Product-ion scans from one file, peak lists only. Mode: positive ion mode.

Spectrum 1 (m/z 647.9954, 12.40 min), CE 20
#Peak m/z, Relative intensity [%]
175.0318, 1
352.1601, 2
403.1445, 1
498.2180, 2
516.2290, 3
517.2323, 1
576.6295, 8
576.9637, 6
577.2983, 3
609.6517, 2
609.9864, 2
610.3203, 1
641.9910, 3
642.3241, 3
642.6577, 2
642.9905, 1
643.3231, 1
647.9948, 100

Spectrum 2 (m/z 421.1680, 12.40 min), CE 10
#Peak m/z, Relative intensity [%]
421.1679, 100

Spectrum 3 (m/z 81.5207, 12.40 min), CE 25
#Peak m/z, Relative intensity [%]
56.9649, 100

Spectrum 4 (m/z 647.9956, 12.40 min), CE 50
#Peak m/z, Relative intensity [%]
70.0631, 19
72.0788, 15
83.0584, 5
86.0945, 5
93.0428, 4
110.0694, 100
111.0727, 4
112.0850, 5
115.0847, 5
120.0789, 4
129.0640, 6
131.0797, 9
155.0797, 11
159.0746, 6
187.1060, 8
216.0964, 8
225.0965, 4

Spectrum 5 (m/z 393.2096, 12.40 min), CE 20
#Peak m/z, Relative intensity [%]
149.0227, 2
150.0260, 1
175.0337, 3
217.0467, 1
305.9704, 1
393.2093, 100

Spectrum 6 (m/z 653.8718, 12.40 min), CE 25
#Peak m/z, Relative intensity [%]
70.0654, 8
86.0968, 4
166.0613, 11
223.1555, 8
229.1548, 100
230.1584, 8
234.1238, 12
251.1504, 53
252.1541, 5
316.1867, 18
380.1929, 19
493.2764, 5
597.3293, 10
597.8310, 4
653.8715, 37

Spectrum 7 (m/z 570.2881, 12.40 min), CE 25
#Peak m/z, Relative intensity [%]
86.0967, 21
130.0500, 5
132.1021, 4
147.0765, 15
173.0923, 6
173.1286, 100
174.1320, 7
201.0872, 24
201.1235, 71
202.1270, 5
252.1093, 4
262.1036, 4
272.1606, 25
314.1717, 7
365.1933, 7
383.1927, 4
401.2030, 15
480.2196, 5

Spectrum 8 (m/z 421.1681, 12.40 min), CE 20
#Peak m/z, Relative intensity [%]
120.0807, 1
421.1679, 100

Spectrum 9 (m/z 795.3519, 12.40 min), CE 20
#Peak m/z, Relative intensity [%]
219.1341, 27
226.0823, 22
244.0929, 31
355.1249, 23
373.1350, 30
395.1195, 25
405.2130, 22
412.1462, 100
430.1564, 29
531.2198, 33
549.2303, 50
552.2662, 24
559.2148, 43
560.1975, 35
577.2251, 91
660.2621, 50
678.2728, 33
795.3513, 48

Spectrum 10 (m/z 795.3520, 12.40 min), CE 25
#Peak m/z, Relative intensity [%]
102.0554, 28
120.0811, 61
187.0716, 22
219.1342, 47
226.0824, 60
244.0930, 58
249.1236, 30
306.1450, 27
338.0983, 23
355.1249, 34
373.1347, 23
395.1197, 60
405.2133, 23
412.1463, 100
413.1265, 22
417.1767, 22
430.1559, 24
549.2302, 33

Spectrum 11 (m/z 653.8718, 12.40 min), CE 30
#Peak m/z, Relative intensity [%]
70.0654, 23
86.0967, 9
110.0715, 10
129.1025, 6
166.0613, 19
185.0923, 8
223.1555, 14
229.1548, 100
230.1583, 9
234.1239, 18
251.1504, 62
252.1540, 6
267.1089, 5
316.1867, 15
380.1928, 24
493.2768, 4
597.3297, 5

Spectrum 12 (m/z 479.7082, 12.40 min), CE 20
#Peak m/z, Relative intensity [%]
175.0341, 34
327.0786, 5
464.7028, 68
465.2045, 34
465.7056, 8
479.7080, 100

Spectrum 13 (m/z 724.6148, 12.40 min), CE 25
#Peak m/z, Relative intensity [%]
86.0952, 15
131.1168, 7
204.0856, 4
242.1490, 12
274.0910, 6
611.3277, 27
611.5778, 35
611.8285, 23
612.0801, 12
643.3326, 5
647.5841, 4
647.8345, 7
651.8406, 73
652.0910, 100
652.3418, 76
652.5923, 42
652.8428, 14

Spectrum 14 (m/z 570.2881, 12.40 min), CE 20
#Peak m/z, Relative intensity [%]
86.0967, 13
147.0766, 33
173.1286, 100
174.1321, 6
201.0873, 22
201.1235, 97
202.1272, 7
262.1033, 11
272.1605, 38
314.1710, 10
373.2082, 6
383.1923, 8
401.2030, 34
402.2063, 5
470.2302, 5
486.2918, 7
496.2764, 7
514.2870, 15

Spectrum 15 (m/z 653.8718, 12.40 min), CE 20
#Peak m/z, Relative intensity [%]
166.0613, 2
229.1548, 41
230.1584, 3
234.1239, 3
251.1504, 18
316.1868, 7
380.1928, 6
493.2772, 2
539.7976, 2
597.3298, 4
597.8304, 2
644.8670, 3
645.3666, 2
653.8714, 100

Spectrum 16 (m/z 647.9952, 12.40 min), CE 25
#Peak m/z, Relative intensity [%]
110.0701, 12
187.1067, 6
334.1503, 3
352.1608, 17
439.1932, 4
570.6265, 8
570.9613, 7
576.6298, 42
576.9640, 36
577.2980, 17
577.6320, 5
609.6526, 6
609.9865, 6
641.9919, 10
642.3248, 11
642.6581, 6
642.9914, 4
647.9950, 100

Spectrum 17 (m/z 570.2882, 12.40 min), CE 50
#Peak m/z, Relative intensity [%]
60.0447, 10
84.0447, 9
86.0967, 69
87.0556, 13
102.0553, 10
110.0715, 83
128.1072, 8
167.0929, 10
173.0923, 8
173.1286, 100
195.0877, 10
201.1235, 26
223.1554, 8
224.1143, 7
234.0987, 8
251.1506, 7
252.1092, 19
337.1984, 8

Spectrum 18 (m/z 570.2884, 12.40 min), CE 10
#Peak m/z, Relative intensity [%]
147.0765, 10
173.1284, 2
201.1235, 6
262.1033, 3
272.1608, 3
375.1870, 1
401.2028, 3
470.2305, 1
514.2869, 5
561.2838, 1
561.7822, 1
570.2880, 100

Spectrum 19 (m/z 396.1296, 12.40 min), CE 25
#Peak m/z, Relative intensity [%]
62.9817, 4
120.0805, 2
131.0189, 2
175.0340, 8
176.0373, 2
219.0623, 2
220.9054, 2
238.9158, 1
249.0611, 4
304.9631, 1
305.0747, 5
332.9578, 8
349.0124, 1
350.9685, 9
373.0480, 1
378.1192, 1
391.0586, 1
396.1294, 100

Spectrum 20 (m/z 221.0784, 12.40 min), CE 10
#Peak m/z, Relative intensity [%]
88.0391, 1
89.0597, 1
90.9766, 6
116.0018, 1
133.0859, 1
134.0123, 1
137.9874, 2
139.0178, 2
139.9631, 1
157.0169, 1
157.0284, 4
157.9739, 1
175.0277, 1
193.0029, 1
198.0009, 4
198.0438, 1
221.0786, 100

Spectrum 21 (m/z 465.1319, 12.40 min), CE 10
#Peak m/z, Relative intensity [%]
401.0428, 1
419.0534, 2
465.1316, 100

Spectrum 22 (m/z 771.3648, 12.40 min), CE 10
#Peak m/z, Relative intensity [%]
771.3637, 100

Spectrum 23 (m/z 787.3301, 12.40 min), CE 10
#Peak m/z, Relative intensity [%]
175.0341, 1
178.2293, 1
787.3290, 100

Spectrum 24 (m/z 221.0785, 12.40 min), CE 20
#Peak m/z, Relative intensity [%]
84.9597, 3
88.0393, 4
89.0598, 4
90.9767, 14
97.9913, 3
114.9716, 5
116.0019, 6
134.0125, 10
137.9874, 3
157.0285, 2
157.9739, 3
162.0074, 2
174.9850, 5
175.0279, 5
175.0867, 4
193.0033, 2
198.0011, 9
221.0789, 100

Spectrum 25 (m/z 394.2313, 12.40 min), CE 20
#Peak m/z, Relative intensity [%]
175.0342, 1
394.2311, 100

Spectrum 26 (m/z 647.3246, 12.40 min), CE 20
#Peak m/z, Relative intensity [%]
86.0967, 14
201.1236, 28
245.1861, 22
298.1035, 16
316.1140, 28
332.2180, 18
367.1250, 28
385.1355, 63
403.1459, 57
427.1823, 40
452.2139, 14
470.2244, 25
480.2088, 33
488.2350, 30
498.2193, 100
499.2225, 12
516.2299, 76
647.3244, 44

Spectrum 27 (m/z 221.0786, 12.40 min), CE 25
#Peak m/z, Relative intensity [%]
56.9648, 10
84.9598, 13
88.0394, 14
89.0599, 10
90.9767, 30
97.9914, 13
111.9683, 8
114.9716, 19
116.0020, 23
134.0125, 31
156.9694, 5
157.0171, 7
157.9738, 6
174.9850, 23
175.0279, 14
175.0867, 11
198.0011, 22
221.0798, 100

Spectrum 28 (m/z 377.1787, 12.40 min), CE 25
#Peak m/z, Relative intensity [%]
72.0805, 4
80.9476, 1
120.0803, 1
130.0649, 1
175.0341, 6
176.0154, 2
208.9869, 3
377.1784, 100

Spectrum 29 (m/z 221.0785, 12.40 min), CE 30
#Peak m/z, Relative intensity [%]
55.9343, 18
56.9649, 59
57.0698, 17
84.9598, 52
88.0394, 27
90.9767, 41
97.9914, 31
111.9685, 31
114.9715, 51
116.0020, 64
134.0125, 100
158.0600, 22
174.9850, 82
175.0278, 36
175.0864, 19
196.0760, 28
198.0011, 38
221.0798, 20

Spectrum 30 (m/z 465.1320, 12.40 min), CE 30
#Peak m/z, Relative intensity [%]
175.0343, 1
331.0740, 1
363.1000, 1
367.1337, 1
401.0432, 1
407.1269, 1
419.0535, 3
465.1316, 100

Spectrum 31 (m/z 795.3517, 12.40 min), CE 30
#Peak m/z, Relative intensity [%]
84.0448, 19
102.0553, 50
120.0811, 100
187.0716, 28
209.0560, 22
219.1341, 40
226.0825, 80
244.0930, 58
249.1235, 28
288.1344, 19
301.1143, 19
306.1450, 19
338.0982, 27
348.1919, 14
349.1142, 21
355.1251, 27
395.1196, 50
412.1462, 44

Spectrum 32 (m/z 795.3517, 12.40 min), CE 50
#Peak m/z, Relative intensity [%]
74.0604, 13
84.0447, 72
87.0557, 8
102.0553, 47
120.0811, 100
136.0395, 7
139.0504, 6
177.1025, 11
181.0609, 22
186.0917, 7
187.0718, 6
199.0715, 12
209.0558, 20
226.0824, 20
227.0665, 8
238.0824, 16
244.0929, 7
310.1035, 6

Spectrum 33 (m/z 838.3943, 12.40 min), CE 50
#Peak m/z, Relative intensity [%]
72.0812, 18
74.0604, 13
84.0448, 17
87.0557, 9
102.0553, 23
120.0811, 100
157.0611, 8
173.1288, 12
177.1024, 19
181.0611, 10
199.0717, 8
209.0560, 23
216.0981, 12
226.0824, 16
227.0665, 29
242.0772, 14
244.0930, 20
284.0881, 7

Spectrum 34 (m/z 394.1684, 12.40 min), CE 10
#Peak m/z, Relative intensity [%]
344.6343, 1
394.1686, 100

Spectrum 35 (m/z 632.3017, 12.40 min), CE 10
#Peak m/z, Relative intensity [%]
632.3014, 100

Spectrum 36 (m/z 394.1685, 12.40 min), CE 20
#Peak m/z, Relative intensity [%]
72.0809, 9
120.0809, 2
175.0343, 1
233.1649, 1
316.1234, 1
345.1358, 12
376.6504, 1
394.1685, 100

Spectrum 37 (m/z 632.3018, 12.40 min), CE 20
#Peak m/z, Relative intensity [%]
159.0765, 28
175.1190, 19
187.0714, 68
244.0928, 17
320.1240, 11
359.1196, 46
388.2302, 13
445.2516, 71
446.2546, 11
478.1933, 11
488.1776, 11
506.1879, 36
574.2943, 56
575.2971, 12
601.2616, 12
619.2719, 35
623.2964, 15
632.3015, 100

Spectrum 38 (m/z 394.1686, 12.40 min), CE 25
#Peak m/z, Relative intensity [%]
72.0809, 48
86.0966, 5
120.0809, 25
175.0341, 2
233.1649, 7
316.1236, 9
345.1358, 46
376.6500, 2
394.1686, 100

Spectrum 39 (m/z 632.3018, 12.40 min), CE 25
#Peak m/z, Relative intensity [%]
120.0808, 45
141.0659, 25
159.0764, 64
175.1190, 17
187.0714, 100
233.1648, 12
244.0928, 27
261.1597, 12
320.1240, 26
341.1090, 17
359.1195, 41
388.2304, 12
445.2517, 72
446.2548, 12
478.1931, 13
506.1880, 20
574.2946, 57
575.2971, 12

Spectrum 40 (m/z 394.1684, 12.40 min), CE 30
#Peak m/z, Relative intensity [%]
55.0544, 5
72.0809, 100
86.0965, 20
120.0808, 95
121.0842, 6
175.0342, 4
233.1649, 13
271.1000, 8
316.1235, 44
327.0975, 6
345.1356, 56
394.1685, 31

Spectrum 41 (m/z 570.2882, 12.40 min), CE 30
#Peak m/z, Relative intensity [%]
86.0967, 21
110.0715, 5
130.0501, 4
147.0767, 9
173.0923, 7
173.1286, 100
174.1321, 7
201.0872, 18
201.1236, 55
252.1093, 9
272.1607, 17
365.1931, 9
401.2037, 7
478.2774, 4
480.2204, 6
512.2459, 4

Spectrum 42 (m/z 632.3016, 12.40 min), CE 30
#Peak m/z, Relative intensity [%]
86.0965, 14
120.0808, 75
141.0659, 37
159.0764, 76
175.1190, 22
187.0713, 100
233.1647, 18
244.0928, 27
261.1597, 14
320.1240, 28
341.1091, 16
359.1194, 30
445.2516, 74
446.2548, 12
478.1930, 10
506.1878, 12
574.2945, 54
575.2969, 11

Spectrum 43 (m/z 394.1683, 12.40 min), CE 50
#Peak m/z, Relative intensity [%]
72.0808, 23
86.0964, 18
103.0542, 6
120.0807, 100
121.0840, 7
295.0712, 5

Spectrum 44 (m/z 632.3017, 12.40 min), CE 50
#Peak m/z, Relative intensity [%]
70.0651, 15
72.0807, 32
84.0443, 17
86.0964, 27
102.0549, 31
120.0807, 100
124.0392, 11
129.1021, 13
141.0657, 31
158.0923, 15
159.0763, 33
175.1188, 23
187.0712, 25
227.1389, 9
233.1647, 8
243.1450, 10
261.1233, 8
445.2517, 9

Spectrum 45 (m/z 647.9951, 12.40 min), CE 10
#Peak m/z, Relative intensity [%]
647.3254, 6
647.9945, 99
648.3286, 100

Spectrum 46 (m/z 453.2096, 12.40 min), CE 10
#Peak m/z, Relative intensity [%]
413.2661, 3
453.2087, 100

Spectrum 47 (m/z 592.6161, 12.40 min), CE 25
#Peak m/z, Relative intensity [%]
88.0384, 18
102.0541, 16
175.0708, 100
185.0550, 22
187.0708, 51
203.0657, 72
242.0766, 60
260.0873, 23
378.2166, 17
389.1301, 22
442.7381, 22
478.2569, 76
478.7579, 39
519.2578, 17
534.7985, 66
535.2998, 34
586.6099, 24
586.9454, 26

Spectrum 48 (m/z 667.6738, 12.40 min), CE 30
#Peak m/z, Relative intensity [%]
101.0681, 71
129.0995, 32
197.1261, 21
215.1367, 75
225.1211, 23
246.1539, 27
258.1063, 23
353.1803, 33
580.9609, 35
581.2917, 58
581.6249, 37
587.2893, 37
630.8032, 56
631.3044, 35
661.6700, 71
662.0040, 78
662.3377, 46
667.6735, 100

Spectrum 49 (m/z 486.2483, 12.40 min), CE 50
#Peak m/z, Relative intensity [%]
60.0427, 7
70.0635, 53
72.0792, 32
86.0949, 41
95.0587, 6
101.0694, 7
110.0698, 100
112.0854, 13
115.0851, 17
120.0793, 14
127.0850, 6
132.1005, 11
155.0801, 15
175.0329, 15
187.1066, 8
225.0972, 10
334.1505, 11
352.1607, 12

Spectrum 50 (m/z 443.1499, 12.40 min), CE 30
#Peak m/z, Relative intensity [%]
70.0651, 1
72.0807, 1
84.0806, 1
86.0966, 1
98.0963, 1
103.0392, 3
110.0712, 1
120.0809, 2
175.0341, 4
227.1386, 2
255.1338, 1
331.0738, 1
385.1444, 11
386.1481, 1
401.0434, 1
419.0541, 2
420.0572, 1
443.1498, 100

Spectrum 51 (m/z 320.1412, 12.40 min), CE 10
#Peak m/z, Relative intensity [%]
120.0805, 5
175.0342, 1
271.1175, 1
320.1412, 100

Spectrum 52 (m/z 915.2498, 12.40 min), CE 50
#Peak m/z, Relative intensity [%]
70.0655, 4
154.9629, 8
175.0345, 5
198.9894, 21
225.0051, 19
225.0410, 4
243.0154, 29
255.0523, 7
257.1363, 19
269.0313, 40
269.0671, 5
313.0573, 43
357.0835, 32
371.0991, 6
401.1098, 24
459.1151, 100
460.1192, 9

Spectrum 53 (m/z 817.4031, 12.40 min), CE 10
#Peak m/z, Relative intensity [%]
175.0314, 2
817.4035, 100

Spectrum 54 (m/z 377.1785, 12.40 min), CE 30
#Peak m/z, Relative intensity [%]
57.0697, 1
70.0649, 1
72.0805, 2
135.0027, 1
175.0342, 4
176.0152, 2
208.9871, 1
377.1782, 100

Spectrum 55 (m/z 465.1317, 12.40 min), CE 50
#Peak m/z, Relative intensity [%]
142.9690, 9
191.0288, 8
205.0058, 13
231.0215, 9
235.0552, 9
239.0863, 8
249.0320, 33
275.0476, 100
279.0813, 14
319.0737, 37
323.1075, 11
339.1023, 10
341.1180, 52
363.1000, 24
367.1336, 42
397.1440, 10
407.1262, 10
465.1315, 75

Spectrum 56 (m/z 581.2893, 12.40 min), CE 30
#Peak m/z, Relative intensity [%]
84.0784, 17
86.0939, 7
129.0999, 82
175.0321, 22
246.1542, 12
324.6642, 11
369.1751, 8
454.2658, 7
464.2491, 12
482.2175, 7
482.2600, 24
501.2627, 7
501.5978, 10
557.6097, 17
557.9447, 15
569.2917, 7
575.6175, 7
581.2889, 100

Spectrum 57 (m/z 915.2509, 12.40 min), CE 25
#Peak m/z, Relative intensity [%]
459.1148, 100
460.1187, 9
611.1599, 7

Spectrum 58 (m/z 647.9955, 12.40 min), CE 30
#Peak m/z, Relative intensity [%]
110.0692, 100
187.1058, 29
225.0965, 17
237.1330, 9
334.1495, 18
352.1603, 47
439.1925, 8
570.6262, 45
570.9605, 42
571.2938, 19
576.6296, 91
576.9639, 82
577.2976, 41
577.6320, 12
641.9912, 14
642.3239, 15
642.6585, 8
647.9949, 42

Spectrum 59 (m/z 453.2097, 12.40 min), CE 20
#Peak m/z, Relative intensity [%]
413.2664, 2
453.2088, 100

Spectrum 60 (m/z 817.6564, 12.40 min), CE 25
#Peak m/z, Relative intensity [%]
70.0288, 12
70.0652, 25
72.0809, 100
86.0965, 20
87.0554, 16
88.0392, 7
130.0649, 7
132.1020, 15
214.1190, 9
230.0775, 10
240.1344, 30
268.1293, 11
316.1869, 11
337.1506, 13
382.1718, 8
497.1994, 12
800.0959, 11
800.4334, 11

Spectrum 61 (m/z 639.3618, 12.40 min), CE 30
#Peak m/z, Relative intensity [%]
110.0692, 100
120.0785, 6
138.0640, 9
175.0324, 26
257.1380, 70
258.1411, 6
285.1330, 94
286.1365, 10
295.1425, 7
414.1911, 33
423.7621, 6
432.2020, 13
570.8315, 16
571.3313, 7
579.2696, 7
589.8282, 7
630.3555, 7
639.3591, 48

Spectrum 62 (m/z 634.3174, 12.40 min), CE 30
#Peak m/z, Relative intensity [%]
84.0447, 6
86.0969, 20
101.0712, 5
110.0716, 5
130.0501, 12
147.0767, 25
173.0926, 8
173.1287, 100
174.1321, 5
201.0872, 24
201.1236, 67
252.1097, 8
258.1088, 5
272.1606, 24
314.1709, 6
365.1938, 9
401.2031, 11
480.2192, 7

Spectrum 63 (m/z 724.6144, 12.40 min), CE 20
#Peak m/z, Relative intensity [%]
611.3272, 5
611.5774, 7
611.8277, 4
651.8401, 70
652.0908, 100
652.3414, 77
652.5920, 35
652.8424, 13
653.0930, 4
724.6146, 4

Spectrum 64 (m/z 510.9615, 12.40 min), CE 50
#Peak m/z, Relative intensity [%]
70.0652, 35
84.0808, 10
110.0712, 10
112.0869, 6
120.0807, 100
121.0841, 9
129.1022, 15
175.0342, 5
226.1549, 5
227.1137, 5
235.1187, 4
237.1345, 4
254.1611, 5
373.2088, 7
391.2197, 11

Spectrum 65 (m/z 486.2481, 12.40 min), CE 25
#Peak m/z, Relative intensity [%]
72.0793, 24
86.0949, 100
87.0982, 8
101.0693, 8
110.0699, 22
115.0849, 9
129.0643, 8
132.1005, 88
175.0329, 18
187.1064, 15
306.1513, 14
341.1692, 10
352.1609, 22
355.1654, 8
385.2437, 8
414.1399, 19
439.1932, 11
439.8435, 10

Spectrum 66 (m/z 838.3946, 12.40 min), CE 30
#Peak m/z, Relative intensity [%]
72.0812, 10
120.0812, 32
173.1286, 16
191.1030, 18
201.1239, 14
216.0981, 24
226.0826, 18
227.0670, 8
231.1132, 10
244.0931, 100
284.0883, 9
288.1347, 32
301.1145, 58
306.1450, 19
359.2088, 8
399.1666, 8
420.1886, 7
427.1614, 8

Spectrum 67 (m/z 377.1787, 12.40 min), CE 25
#Peak m/z, Relative intensity [%]
57.0700, 4
60.0443, 1
85.0650, 2
178.2303, 1
248.9007, 2
266.9113, 1
308.8077, 1
309.8156, 1
325.8110, 6
326.9251, 2
330.9142, 2
336.8020, 1
336.9091, 3
343.8207, 2
353.8030, 3
354.8363, 3
354.9199, 9
377.1782, 100

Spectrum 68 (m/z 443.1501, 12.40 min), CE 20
#Peak m/z, Relative intensity [%]
103.0388, 1
120.0805, 1
175.0340, 2
191.0913, 1
235.1176, 1
255.1336, 1
353.1804, 1
379.0227, 1
399.1860, 1
401.0437, 1
419.0536, 2
420.0560, 1
423.1448, 1
443.1497, 100

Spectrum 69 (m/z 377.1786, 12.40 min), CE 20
#Peak m/z, Relative intensity [%]
175.0342, 4
208.9869, 1
331.0734, 1
337.0335, 2
360.0796, 1
377.1783, 100

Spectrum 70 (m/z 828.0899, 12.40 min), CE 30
#Peak m/z, Relative intensity [%]
60.0437, 6
70.0645, 18
84.0438, 8
84.0802, 30
86.0958, 18
101.0702, 4
102.0544, 10
106.0493, 12
129.1017, 100
130.1050, 6
183.1486, 8
187.0708, 6
213.0864, 7
217.0812, 8
226.1180, 23
240.1338, 10
244.1287, 13
313.1865, 5

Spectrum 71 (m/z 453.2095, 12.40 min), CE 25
#Peak m/z, Relative intensity [%]
277.0956, 1
409.1742, 1
413.2663, 3
453.2088, 100

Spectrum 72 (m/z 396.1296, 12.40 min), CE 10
#Peak m/z, Relative intensity [%]
175.0340, 3
219.0620, 1
332.9578, 6
350.9683, 7
354.9767, 1
355.9744, 1
372.9861, 1
373.0486, 1
373.9839, 2
391.0589, 1
396.1291, 100

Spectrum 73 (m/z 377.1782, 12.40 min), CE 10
#Peak m/z, Relative intensity [%]
175.0341, 2
336.0358, 1
337.0344, 4
354.9632, 1
355.0446, 3
377.1781, 100

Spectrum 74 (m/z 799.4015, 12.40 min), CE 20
#Peak m/z, Relative intensity [%]
227.1020, 22
358.1966, 100
359.2000, 13
584.2923, 17
585.2952, 4
655.3764, 7

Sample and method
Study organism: Homo sapiens
Title: Recurrent unidentified spectra of human plasma (consensus spectra)
